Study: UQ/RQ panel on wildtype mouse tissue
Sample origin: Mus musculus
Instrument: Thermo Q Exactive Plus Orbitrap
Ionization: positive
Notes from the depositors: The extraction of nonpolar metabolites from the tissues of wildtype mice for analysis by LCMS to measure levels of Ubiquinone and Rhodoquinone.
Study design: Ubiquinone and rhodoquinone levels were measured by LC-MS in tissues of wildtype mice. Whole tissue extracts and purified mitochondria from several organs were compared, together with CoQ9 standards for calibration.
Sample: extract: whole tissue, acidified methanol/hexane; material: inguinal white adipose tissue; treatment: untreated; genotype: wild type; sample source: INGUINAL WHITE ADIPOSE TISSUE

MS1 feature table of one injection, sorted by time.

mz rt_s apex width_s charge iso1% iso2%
836.8 396 1.2e4 10 - - -
646.8 396 1.2e4 6 - - -
626.6 397 9.6e3 20 - - -
834.8 397 3.6e4 7 1 62 -
615.6 397 3.6e4 6 - - -
925.8 397 3.5e4 4 - - -
795.6 397 1.4e4 6 - - -
833.6 397 1.1e4 9 - - -
913.2 397 1.0e4 6 - - -
943.7 398 3.3e4 21 - - -
686.4 398 2.5e4 18 - - -
694.6 398 1.9e4 4 1 54 -
643.4 399 9.2e3 43 - - -
616.6 399 2.1e4 18 - - -
675.5 399 1.6e4 8 - - -
624.6 399 1.5e4 6 1 43 -
769.6 399 1.4e4 21 - - -
664.6 400 3.4e4 20 1 51 -
610.6 400 3.2e4 2 - - -
682.6 400 2.7e4 21 1 54 -
766.6 400 1.7e4 3 - - -
829.6 400 1.7e4 9 - - -
968.7 400 1.2e4 18 - - -
662.6 400 9.4e3 16 - - -
771.6 400 1.2e4 4 - - -
744.6 400 1.1e4 11 - - -
817.6 401 1.4e4 7 - - -
848.8 402 1.9e4 4 1 51 -
652.6 402 1.4e4 17 - - -
851.7 402 1.1e4 4 - - -
725.5 402 9.2e3 12 - - -
657.5 402 2.2e4 10 - - -
920.2 402 1.1e4 9 - - -
899.2 402 1.0e4 7 - - -
646.8 402 9.2e3 6 - - -
854.7 403 2.9e4 4 - - -
613.6 403 2.3e4 8 - - -
941.3 403 1.4e4 13 - - -
990.7 403 1.7e4 7 1 58 -
928.8 404 2.0e4 7 - - -
